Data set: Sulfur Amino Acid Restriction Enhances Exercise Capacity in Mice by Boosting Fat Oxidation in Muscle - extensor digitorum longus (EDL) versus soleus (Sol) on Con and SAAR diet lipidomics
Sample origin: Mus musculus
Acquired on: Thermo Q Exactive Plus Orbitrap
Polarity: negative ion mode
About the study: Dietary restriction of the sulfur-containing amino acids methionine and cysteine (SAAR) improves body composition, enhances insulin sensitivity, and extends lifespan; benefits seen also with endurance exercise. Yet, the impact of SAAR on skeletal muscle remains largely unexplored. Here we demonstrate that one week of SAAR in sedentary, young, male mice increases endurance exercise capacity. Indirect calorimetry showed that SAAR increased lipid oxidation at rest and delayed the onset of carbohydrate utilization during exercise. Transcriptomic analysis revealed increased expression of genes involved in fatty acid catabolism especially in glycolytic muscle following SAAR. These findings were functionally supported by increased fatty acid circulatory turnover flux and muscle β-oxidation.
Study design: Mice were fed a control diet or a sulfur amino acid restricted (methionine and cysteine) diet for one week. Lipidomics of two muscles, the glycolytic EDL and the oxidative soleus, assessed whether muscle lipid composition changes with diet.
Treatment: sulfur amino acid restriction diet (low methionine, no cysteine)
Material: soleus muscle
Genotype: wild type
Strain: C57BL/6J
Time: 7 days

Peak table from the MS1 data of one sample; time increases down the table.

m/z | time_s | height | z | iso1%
463.220 | 382 | 1.1e6 | - | -
718.314 | 382 | 1.0e6 | 1 | 39
499.196 | 382 | 8.4e5 | - | -
593.282 | 382 | 7.8e5 | 1 | 45
671.307 | 382 | 6.8e5 | - | -
609.313 | 382 | 5.7e5 | - | -
345.228 | 382 | 5.5e5 | - | -
679.318 | 382 | 5.1e5 | - | -
737.323 | 382 | 4.7e5 | - | -
859.417 | 382 | 3.9e5 | - | -
723.344 | 382 | 3.6e5 | - | -
455.187 | 382 | 3.2e5 | - | -
816.160 | 382 | 3.2e5 | - | -
564.311 | 382 | 3.2e5 | - | -
635.329 | 383 | 1.3e6 | 1 | 39
861.433 | 383 | 1.2e6 | 1 | 41
709.365 | 383 | 1.1e6 | 1 | 41
742.123 | 383 | 9.5e5 | - | -
453.190 | 383 | 9.2e5 | - | -
637.344 | 383 | 8.8e5 | - | -
783.402 | 383 | 6.6e5 | - | -
589.286 | 383 | 6.4e5 | - | -
663.285 | 383 | 6.1e5 | - | -
935.469 | 383 | 4.8e5 | - | -
337.239 | 383 | 4.6e5 | - | -
561.255 | 383 | 4.4e5 | - | -
695.385 | 383 | 3.8e5 | - | -
600.251 | 383 | 3.5e5 | - | -
727.335 | 383 | 3.3e5 | - | -
487.255 | 384 | 1.2e6 | 1 | 27
227.129 | 384 | 1.0e6 | - | -
519.281 | 384 | 1.0e6 | - | -
489.271 | 384 | 8.5e5 | - | -
744.120 | 384 | 8.4e5 | - | -
399.239 | 384 | 7.8e5 | - | -
283.155 | 384 | 7.7e5 | - | -
427.234 | 384 | 7.6e5 | - | -
795.439 | 384 | 7.0e5 | - | -
785.380 | 384 | 6.9e5 | - | -
693.371 | 384 | 6.9e5 | 1 | 40
